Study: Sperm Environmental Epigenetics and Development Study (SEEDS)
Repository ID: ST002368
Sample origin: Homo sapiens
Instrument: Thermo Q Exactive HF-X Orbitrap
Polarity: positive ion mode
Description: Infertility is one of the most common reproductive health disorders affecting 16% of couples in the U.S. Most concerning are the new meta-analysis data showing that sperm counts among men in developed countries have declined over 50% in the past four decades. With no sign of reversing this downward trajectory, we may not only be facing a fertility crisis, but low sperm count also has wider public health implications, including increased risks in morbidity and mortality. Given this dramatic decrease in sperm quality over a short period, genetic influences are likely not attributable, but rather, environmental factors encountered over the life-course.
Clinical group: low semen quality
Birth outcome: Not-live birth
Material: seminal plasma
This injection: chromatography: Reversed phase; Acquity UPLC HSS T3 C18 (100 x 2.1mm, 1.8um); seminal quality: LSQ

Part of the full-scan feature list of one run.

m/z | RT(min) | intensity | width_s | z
255.0951 | 1.76 | 2.3e6 | 5 | -
417.2092 | 1.76 | 2.1e6 | 7 | -
502.1233 | 1.76 | 1.3e6 | 5 | -
97.0649 | 1.76 | 1.2e6 | 10 | -
146.0530 | 1.76 | 8.9e5 | 16 | -
74.0237 | 1.76 | 8.2e5 | 12 | -
470.1860 | 1.77 | 2.3e7 | 5 | 1
365.6136 | 1.77 | 2.3e6 | 5 | -
204.1344 | 1.77 | 1.0e6 | 12 | -
430.1934 | 1.77 | 7.3e5 | 5 | -
235.0608 | 1.79 | 2.1e7 | 5 | -
439.1912 | 1.79 | 3.5e6 | 5 | -
492.1681 | 1.79 | 1.2e6 | 5 | -
234.1084 | 1.82 | 3.2e6 | 7 | -
136.0758 | 1.84 | 2.5e7 | 9 | -
118.1227 | 1.84 | 8.1e6 | 6 | -
136.9532 | 1.84 | 7.6e6 | 8 | -
120.9810 | 1.84 | 6.8e6 | 6 | -
243.5791 | 1.84 | 5.9e6 | 5 | -
98.9843 | 1.84 | 3.7e6 | 6 | -
113.0234 | 1.84 | 1.1e6 | 15 | -
129.0658 | 1.84 | 8.5e5 | 9 | -
242.6294 | 1.86 | 1.9e7 | 4 | -
377.9263 | 1.86 | 1.2e7 | 6 | -
434.2015 | 1.86 | 9.5e6 | 4 | 2
154.0476 | 1.86 | 8.8e6 | 5 | -
139.0027 | 1.86 | 7.2e6 | 5 | -
224.1030 | 1.86 | 5.7e6 | 7 | 2
337.6768 | 1.86 | 5.0e6 | 4 | -
503.5664 | 1.86 | 4.7e6 | 4 | -
132.0660 | 1.86 | 4.2e6 | 8 | -
238.0934 | 1.86 | 3.9e6 | 5 | -
157.0133 | 1.86 | 3.6e6 | 6 | -
216.1105 | 1.86 | 3.6e6 | 6 | -
197.0057 | 1.86 | 2.5e6 | 5 | -
111.0078 | 1.86 | 2.0e6 | 6 | -
328.1138 | 1.86 | 1.9e6 | 6 | -
484.2517 | 1.86 | 1.6e6 | 4 | -
359.1561 | 1.86 | 1.2e6 | 6 | -
472.1927 | 1.86 | 1.0e6 | 18 | -
132.1106 | 1.89 | 1.5e7 | 5 | -
132.0066 | 1.89 | 1.1e7 | 6 | -
132.0955 | 1.89 | 9.8e6 | 4 | -
353.1918 | 1.89 | 1.9e6 | 9 | -
447.2023 | 1.89 | 1.1e6 | 15 | -
263.1965 | 1.90 | 2.4e7 | 5 | 1
316.1366 | 1.90 | 1.4e7 | 9 | 1
366.1159 | 1.90 | 7.5e6 | 6 | 1
204.0632 | 1.90 | 6.8e6 | 8 | -
332.1216 | 1.90 | 5.7e6 | 8 | -
87.0936 | 1.90 | 5.4e6 | 8 | -
317.1158 | 1.90 | 2.5e6 | 10 | -
488.2355 | 1.90 | 2.4e6 | 12 | 1
75.0316 | 1.90 | 2.2e6 | 6 | -
88.1032 | 1.90 | 1.7e6 | 8 | -
177.0660 | 1.90 | 1.6e6 | 5 | -
158.1177 | 1.90 | 1.4e6 | 28 | -
204.1230 | 1.90 | 1.4e6 | 9 | -
135.0440 | 1.90 | 8.6e5 | 17 | -
139.0392 | 1.90 | 8.3e5 | 21 | -
252.0955 | 1.90 | 7.5e5 | 11 | -
112.0394 | 1.90 | 6.5e5 | 81 | -
324.1289 | 1.90 | 6.4e5 | 15 | -
166.0724 | 1.92 | 8.8e6 | 5 | -
335.0948 | 1.92 | 1.6e6 | 10 | -
301.1433 | 1.92 | 1.3e6 | 5 | -
188.0544 | 1.94 | 7.6e6 | 5 | -
176.0659 | 1.94 | 4.4e6 | 9 | -
132.4843 | 1.94 | 3.1e6 | 7 | -
131.7212 | 1.94 | 3.0e6 | 7 | -
216.0544 | 1.94 | 2.6e6 | 9 | -
203.0527 | 1.94 | 2.6e6 | 21 | -
232.0267 | 1.94 | 2.1e6 | 9 | -
300.0842 | 1.94 | 2.0e6 | 5 | -
465.1694 | 1.94 | 2.0e6 | 12 | -
260.0531 | 1.94 | 1.3e6 | 8 | -
120.9809 | 1.96 | 6.5e6 | 5 | -
203.2231 | 1.96 | 3.3e6 | 52 | -
246.0948 | 1.96 | 1.1e6 | 16 | -
221.0646 | 1.96 | 1.1e6 | 8 | -
199.0827 | 1.96 | 8.0e5 | 31 | -
226.0686 | 1.99 | 3.0e6 | 20 | -
434.7031 | 1.99 | 1.3e6 | 7 | -
286.0897 | 1.99 | 9.4e5 | 9 | -
95.0856 | 1.99 | 6.9e5 | 80 | -
82.0652 | 1.99 | 6.4e5 | 11 | -
230.1136 | 2.01 | 1.2e7 | 7 | 2
308.1128 | 2.01 | 4.0e6 | 7 | 1
158.0813 | 2.01 | 2.0e6 | 6 | -
198.0738 | 2.01 | 2.0e6 | 6 | -
325.0431 | 2.01 | 1.8e6 | 6 | -
459.2199 | 2.01 | 1.5e6 | 8 | -
124.0475 | 2.01 | 7.5e5 | 20 | -
115.0504 | 2.01 | 6.7e5 | 53 | -
204.9795 | 2.04 | 1.0e7 | 4 | -
189.0071 | 2.04 | 8.5e6 | 6 | -
87.0441 | 2.04 | 7.9e6 | 7 | -
105.0548 | 2.04 | 6.5e6 | 4 | -
296.1128 | 2.04 | 3.1e6 | 7 | 1
525.7580 | 2.04 | 3.0e6 | 8 | 2
